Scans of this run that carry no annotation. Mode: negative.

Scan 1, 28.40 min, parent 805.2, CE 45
MAIN PEAKS: [104.7, 108.9, 119.0, 131.6, 137.5, 154.9, 198.1, 231.9, 249.4, 290.7, 379.1, 396.2, 465.7, 671.1, 687.0, 805.2]

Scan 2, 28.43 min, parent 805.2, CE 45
MAIN PEAKS: [103.4, 104.9, 105.3, 109.2, 183.6, 201.7, 291.2, 330.5, 363.6, 447.4, 585.7, 733.8, 805.2]

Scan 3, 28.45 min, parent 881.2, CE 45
MAIN PEAKS: [105.4, 108.8, 109.9, 118.3, 149.6, 161.8, 164.2, 182.6, 206.4, 221.1, 236.9, 243.7, 284.7, 313.8, 585.0, 606.2, 881.2]

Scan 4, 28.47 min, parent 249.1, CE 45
MAIN PEAKS: [111.0, 113.5]

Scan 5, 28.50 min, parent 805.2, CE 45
MAIN PEAKS: [100.7, 105.9, 107.8, 119.8, 139.5, 144.9, 145.6, 149.2, 158.3, 165.8, 168.8, 186.8, 205.2, 208.3, 351.5, 400.7, 401.5, 448.9, 527.9, 599.4, 701.7, 805.2]

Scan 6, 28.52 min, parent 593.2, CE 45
MAIN PEAKS: [123.1, 123.6, 141.6, 145.6, 177.9, 193.7, 243.4, 277.7, 459.6, 584.4, 593.2]

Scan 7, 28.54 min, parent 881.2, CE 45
MAIN PEAKS: [102.6, 106.1, 108.6, 116.1, 119.8, 130.3, 142.2, 149.2, 151.8, 164.8, 198.4, 203.2, 211.0, 248.3, 270.6, 284.9, 290.5, 303.1, 611.8, 696.4, 797.0, 881.2]

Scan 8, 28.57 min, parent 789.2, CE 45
MAIN PEAKS: [789.2]
OTHER PEAKS: [106.9, 151.9, 187.4, 201.5, 228.5, 263.5, 344.5, 345.7, 373.7, 402.9, 406.2, 583.8, 785.2]

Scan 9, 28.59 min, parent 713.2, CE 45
MAIN PEAKS: [669.2, 713.2]
OTHER PEAKS: [104.3, 105.6, 105.9, 106.0, 108.7, 110.4, 113.4, 130.1, 133.7, 184.1, 189.8, 233.3, 252.9, 286.9, 294.2, 353.9, 507.9, 588.7, 592.8, 711.2]

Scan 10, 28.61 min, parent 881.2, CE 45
MAIN PEAKS: [118.8, 134.4, 165.9, 202.3, 207.1, 278.4, 315.6, 352.1, 402.5, 584.0, 590.4, 881.2]
OTHER PEAKS: [105.7, 124.6, 156.8, 342.2, 501.3, 634.9]

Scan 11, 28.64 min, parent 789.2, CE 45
MAIN PEAKS: [789.2]
OTHER PEAKS: [104.9, 105.2, 105.2, 151.5, 166.2, 167.2, 231.4, 254.4, 302.9, 307.4, 335.1, 359.7, 375.8, 385.2, 427.8, 684.2]

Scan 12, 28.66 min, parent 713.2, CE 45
MAIN PEAKS: [282.3, 312.1, 537.4, 669.2, 670.2, 713.2]
OTHER PEAKS: [139.2, 331.5, 369.2, 491.1, 527.4]

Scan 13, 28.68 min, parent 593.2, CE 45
MAIN PEAKS: [101.2, 110.7, 116.0, 123.8, 128.2, 135.2, 137.9, 198.4, 201.1, 282.9, 299.9, 306.2, 498.4, 593.2]
OTHER PEAKS: [108.7, 128.0]

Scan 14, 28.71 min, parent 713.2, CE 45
MAIN PEAKS: [125.1, 142.0, 286.6, 317.0, 324.2, 348.8, 375.8, 540.1, 665.1, 669.2, 670.2, 713.2]
OTHER PEAKS: [125.0, 147.4, 155.5, 163.9, 199.6, 552.8]

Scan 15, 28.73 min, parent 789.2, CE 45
MAIN PEAKS: [789.2]
OTHER PEAKS: [111.5, 131.7, 161.1, 187.8, 199.5, 265.9, 372.6, 409.7, 474.1, 625.4, 680.5]

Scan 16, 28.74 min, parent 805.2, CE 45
MAIN PEAKS: [105.0, 110.0, 113.6, 137.2, 185.9, 205.9, 213.5, 257.7, 279.2, 284.5, 334.5, 352.4, 408.9, 443.7, 474.0, 570.4, 659.6, 805.2]

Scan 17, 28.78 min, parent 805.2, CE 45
MAIN PEAKS: [126.0, 189.4, 190.7, 218.9, 245.6, 271.4, 289.3, 296.2, 378.0, 423.4, 469.5, 469.6, 474.5, 599.2, 613.6, 756.2, 805.2]

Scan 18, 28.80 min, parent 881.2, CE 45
MAIN PEAKS: [150.9, 152.7, 155.3, 193.2, 211.9, 235.7, 259.3, 263.1, 271.1, 275.3, 382.5, 499.5, 594.3, 607.6, 791.8, 881.2]

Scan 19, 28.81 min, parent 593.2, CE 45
MAIN PEAKS: [107.4, 109.6, 109.6, 118.3, 141.1, 166.9, 221.5, 228.9, 243.2, 247.6, 303.6, 358.2, 520.0, 593.2]

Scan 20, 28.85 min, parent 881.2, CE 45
MAIN PEAKS: [159.9, 162.0, 178.8, 208.3, 241.2, 245.3, 249.6, 284.2, 336.5, 345.3, 376.1, 417.5, 454.8, 662.9, 686.3, 765.7, 881.2]

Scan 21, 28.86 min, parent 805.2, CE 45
MAIN PEAKS: [101.3, 111.8, 114.9, 146.1, 153.3, 163.9, 177.1, 233.3, 238.6, 244.4, 277.1, 290.7, 304.5, 331.1, 339.7, 341.4, 351.4, 357.7, 375.1, 805.2]

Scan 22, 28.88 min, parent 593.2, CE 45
MAIN PEAKS: [104.4, 106.8, 108.3, 114.2, 121.3, 121.8, 122.9, 129.2, 137.0, 154.3, 158.1, 190.4, 213.0, 229.0, 235.8, 248.7, 253.2, 286.7, 365.3, 513.1, 593.2]

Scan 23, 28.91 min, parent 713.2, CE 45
MAIN PEAKS: [104.0, 128.9, 171.3, 172.2, 186.0, 187.9, 240.8, 255.3, 260.3, 427.8, 494.6, 516.3, 520.5, 531.0, 608.0, 618.9, 669.2, 713.2]
OTHER PEAKS: [109.3, 125.3, 208.4, 265.7]

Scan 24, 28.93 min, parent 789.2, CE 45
MAIN PEAKS: [789.2]
OTHER PEAKS: [122.0, 141.1, 151.3, 156.0, 169.0, 175.4, 179.0, 182.1, 185.4, 190.1, 202.4, 236.7, 325.0, 346.3, 348.4, 351.1, 411.0, 443.6, 680.1]

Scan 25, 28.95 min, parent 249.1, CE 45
MAIN PEAKS: [104.2, 117.9, 131.7, 178.7, 225.9, 247.0, 249.1]

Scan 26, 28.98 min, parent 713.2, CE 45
MAIN PEAKS: [669.2, 713.2]
OTHER PEAKS: [109.5, 114.6, 116.8, 118.9, 120.4, 138.3, 146.9, 173.2, 195.2, 223.2, 266.4, 345.3, 381.3, 457.8, 641.4, 663.7]

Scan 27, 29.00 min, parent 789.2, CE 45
MAIN PEAKS: [789.2]
OTHER PEAKS: [149.7, 171.7, 175.9, 192.3, 222.0, 225.6, 232.3, 347.2, 388.2, 428.9, 543.9, 588.8, 615.0, 761.4]

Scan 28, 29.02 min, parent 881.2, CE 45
MAIN PEAKS: [120.6, 126.1, 138.8, 140.9, 146.5, 165.6, 175.7, 198.4, 201.8, 226.7, 340.7, 345.2, 619.2, 827.5, 867.0, 881.2]

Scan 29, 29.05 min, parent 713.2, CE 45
MAIN PEAKS: [669.2, 670.2, 713.2]
OTHER PEAKS: [102.6, 108.7, 112.1, 118.1, 120.4, 131.6, 133.1, 142.0, 148.9, 163.6, 171.9, 210.5, 295.6, 307.9, 380.6, 405.2, 424.7, 487.9, 544.2]

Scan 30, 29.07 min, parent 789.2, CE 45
MAIN PEAKS: [789.2]
OTHER PEAKS: [104.1, 104.3, 112.6, 149.3, 150.9, 166.5, 180.5, 185.5, 194.1, 240.5, 245.8, 252.9, 265.1, 285.0, 310.3, 314.6, 323.3, 452.2, 553.0, 572.4, 613.5]

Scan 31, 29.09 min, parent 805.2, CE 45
MAIN PEAKS: [103.5, 111.3, 116.1, 122.3, 132.3, 178.8, 195.0, 243.6, 256.1, 275.9, 284.4, 286.3, 364.4, 394.8, 554.6, 556.3, 566.2, 619.9, 805.2]

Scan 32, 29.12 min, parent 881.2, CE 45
MAIN PEAKS: [112.4, 157.7, 163.8, 185.7, 274.2, 297.8, 310.5, 332.4, 368.2, 482.2, 495.4, 798.5, 820.9, 881.2]

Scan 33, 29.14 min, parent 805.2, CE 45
MAIN PEAKS: [117.5, 137.4, 138.5, 138.5, 142.8, 156.7, 158.5, 166.8, 224.4, 258.1, 266.7, 298.8, 306.8, 307.3, 374.7, 374.8, 400.6, 415.6, 466.4, 468.3, 805.2]

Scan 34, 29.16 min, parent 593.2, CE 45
MAIN PEAKS: [102.9, 102.9, 104.0, 104.6, 120.6, 123.6, 140.5, 145.9, 147.8, 163.6, 178.6, 213.5, 233.1, 301.5, 314.2, 426.0, 457.8, 501.0, 504.9, 518.5, 563.0, 593.2]

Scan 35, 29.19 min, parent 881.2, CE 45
MAIN PEAKS: [104.8, 132.3, 135.4, 140.2, 140.9, 157.5, 194.2, 219.8, 352.4, 385.6, 434.4, 535.4, 564.3, 596.7, 724.6, 832.0, 881.2]

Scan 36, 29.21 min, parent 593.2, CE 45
MAIN PEAKS: [124.0, 134.3, 145.8, 156.2, 229.4, 296.4, 302.2, 316.1, 398.2, 484.9, 557.8, 593.2]

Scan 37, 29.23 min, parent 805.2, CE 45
MAIN PEAKS: [101.8, 107.8, 112.2, 136.5, 139.6, 148.7, 189.0, 196.7, 212.1, 218.2, 343.4, 439.0, 522.3, 635.3, 682.8, 794.5, 805.2]

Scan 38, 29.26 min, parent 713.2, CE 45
MAIN PEAKS: [669.2, 713.2]
OTHER PEAKS: [115.2, 126.0, 159.8, 174.2, 176.1, 214.4, 232.6, 253.7, 301.3, 309.2, 324.5, 347.4, 406.6, 632.4, 670.2]

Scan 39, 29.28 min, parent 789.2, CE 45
MAIN PEAKS: [308.2, 789.2]
OTHER PEAKS: [112.5, 131.4, 167.3, 218.7, 236.1, 278.1, 308.0, 313.3, 460.4]

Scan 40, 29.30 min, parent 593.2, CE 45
MAIN PEAKS: [102.4, 114.0, 122.2, 125.5, 126.3, 126.4, 148.0, 210.2, 211.7, 219.4, 272.4, 308.4, 381.4, 445.8, 474.4, 488.0, 503.7, 506.8, 512.9, 547.9, 590.4, 593.2]

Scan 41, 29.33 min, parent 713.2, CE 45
MAIN PEAKS: [669.2, 713.2]
OTHER PEAKS: [104.3, 113.2, 125.4, 132.4, 154.8, 156.1, 163.7, 200.3, 207.1, 272.5, 329.4, 405.1, 531.8]

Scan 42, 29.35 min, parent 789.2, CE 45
MAIN PEAKS: [789.2]
OTHER PEAKS: [128.0, 140.8, 159.7, 164.4, 166.0, 182.4, 224.9, 237.4, 249.5, 251.1, 266.1, 305.1, 314.6, 366.9, 495.3, 562.6, 565.3, 745.2]

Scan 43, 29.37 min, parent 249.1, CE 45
MAIN PEAKS: [105.0, 116.9, 124.0, 142.8, 143.0, 145.0, 172.5, 203.2, 206.4]

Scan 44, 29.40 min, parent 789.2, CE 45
MAIN PEAKS: [789.2]
OTHER PEAKS: [106.0, 106.2, 144.4, 157.5, 181.4, 196.1, 219.5, 238.5, 326.2, 327.3, 345.0, 411.5, 429.0, 429.1, 442.0, 466.7, 475.6, 508.6, 730.6]

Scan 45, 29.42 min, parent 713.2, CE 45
MAIN PEAKS: [117.2, 192.8, 264.1, 405.9, 669.2, 670.2, 699.9, 713.2]
OTHER PEAKS: [104.4, 108.5, 114.4, 115.5, 171.2, 261.9, 270.4, 289.6, 310.5, 315.3, 340.0, 341.7, 406.7, 579.4]

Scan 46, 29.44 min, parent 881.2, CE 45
MAIN PEAKS: [110.1, 130.6, 149.5, 149.8, 173.0, 213.9, 230.6, 230.9, 248.2, 288.6, 355.3, 382.2, 387.0, 398.8, 431.4, 472.6, 485.6, 509.2, 655.9, 756.8, 836.5, 881.2]

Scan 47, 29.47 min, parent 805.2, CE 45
MAIN PEAKS: [101.7, 106.9, 107.2, 111.2, 124.9, 146.8, 160.4, 167.6, 195.1, 224.6, 257.8, 268.3, 292.1, 299.3, 364.0, 452.7, 463.7, 591.0, 634.8, 641.2, 733.2, 805.2]

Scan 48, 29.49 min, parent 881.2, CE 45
MAIN PEAKS: [121.0, 124.2, 126.3, 127.7, 129.8, 132.4, 158.2, 182.0, 196.0, 209.0, 219.6, 238.5, 364.2, 375.9, 411.7, 721.8, 881.2]

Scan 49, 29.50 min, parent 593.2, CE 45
MAIN PEAKS: [166.8, 167.6, 192.2, 224.4, 242.5, 253.2, 264.0, 320.7, 453.9, 462.8, 551.8, 593.2]

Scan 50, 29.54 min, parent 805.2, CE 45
MAIN PEAKS: [114.6, 118.6, 128.3, 132.5, 136.9, 143.0, 162.0, 191.0, 191.1, 201.8, 242.9, 286.9, 289.9, 385.7, 442.1, 508.9, 521.5, 569.0, 674.0, 798.6, 805.2]

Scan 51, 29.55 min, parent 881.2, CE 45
MAIN PEAKS: [118.6, 123.7, 136.9, 145.6, 167.1, 172.7, 172.8, 196.1, 212.7, 227.2, 245.3, 341.1, 397.1, 454.7, 553.0, 748.2, 763.3, 796.8, 881.2]

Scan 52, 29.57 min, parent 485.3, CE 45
MAIN PEAKS: [109.2, 129.8, 138.8, 141.6, 151.7, 153.3, 158.2, 169.4, 191.4, 245.9, 253.5, 333.5, 485.3]

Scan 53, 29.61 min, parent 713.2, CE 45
MAIN PEAKS: [367.0, 669.2, 670.2, 713.2]
OTHER PEAKS: [121.3, 214.3, 234.4, 315.4, 324.7, 433.5, 435.7, 476.0]

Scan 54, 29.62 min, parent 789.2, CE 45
MAIN PEAKS: [681.4, 789.2]
OTHER PEAKS: [110.7, 155.6, 167.4, 206.8, 218.8, 230.1, 269.6, 734.1]

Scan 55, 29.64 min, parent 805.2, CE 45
MAIN PEAKS: [107.2, 108.0, 115.2, 115.4, 153.3, 180.2, 224.3, 274.8, 350.9, 392.7, 407.2, 411.8, 466.4, 540.4, 607.5, 611.2, 805.2]

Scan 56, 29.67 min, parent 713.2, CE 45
MAIN PEAKS: [127.4, 139.2, 174.3, 300.2, 302.6, 315.6, 414.8, 630.5, 669.2, 670.2, 713.2]
OTHER PEAKS: [103.5, 116.4, 129.9, 203.3]

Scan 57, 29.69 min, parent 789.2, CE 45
MAIN PEAKS: [789.2]
OTHER PEAKS: [107.3, 107.8, 140.2, 234.6, 261.0, 262.0, 299.9, 772.9]

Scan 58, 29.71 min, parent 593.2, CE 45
MAIN PEAKS: [120.7, 139.8, 169.2, 171.4, 212.0, 247.6, 261.7, 290.7, 303.6, 351.3, 385.3, 454.8, 593.2]

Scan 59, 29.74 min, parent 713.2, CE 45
MAIN PEAKS: [198.0, 227.7, 434.7, 585.9, 669.2, 713.2]
OTHER PEAKS: [106.5, 124.6, 160.8, 172.2, 270.7, 377.3, 407.8, 427.8, 504.4]

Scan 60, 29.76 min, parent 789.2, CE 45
MAIN PEAKS: [789.2]
OTHER PEAKS: [101.0, 104.6, 140.6, 142.0, 153.1, 160.1, 172.6, 172.8, 217.8, 225.4, 282.4, 422.2, 464.7, 589.5]

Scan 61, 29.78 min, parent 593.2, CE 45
MAIN PEAKS: [119.9, 141.1, 152.1, 154.4, 176.0, 211.1, 215.9, 255.5, 289.0, 308.3, 315.1, 321.9, 326.3, 357.3, 394.1, 436.0, 443.8, 542.3, 545.4, 548.3, 593.2]

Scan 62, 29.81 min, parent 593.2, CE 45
MAIN PEAKS: [100.6, 104.5, 111.3, 112.5, 116.8, 119.1, 159.9, 160.0, 213.6, 228.8, 251.8, 261.0, 270.8, 271.8, 453.8, 518.4, 593.2]

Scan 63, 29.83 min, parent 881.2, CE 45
MAIN PEAKS: [110.0, 116.3, 173.3, 183.2, 193.9, 194.5, 212.9, 224.2, 324.2, 341.8, 541.2, 805.2, 859.8, 881.2]

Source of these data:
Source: Hevea brasiliensis
Instrument: Thermo LTQ XL
Study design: Latex lipidomes of six Hevea species and varieties were compared to find lipid differences that may underlie latex properties. H. brasiliensis was compared with related Hevea species, using three biological replicates per sample.
Material: latex
Strain: RRIM 600
Method: negative mode, reversed phase C18
Sample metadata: sample source: Latex; species: H. brasiliensis RRIM 600
Dataset: Comprehensive lipidomic analysis of six Hevea species and varieties related to latex biosynthesis
Repository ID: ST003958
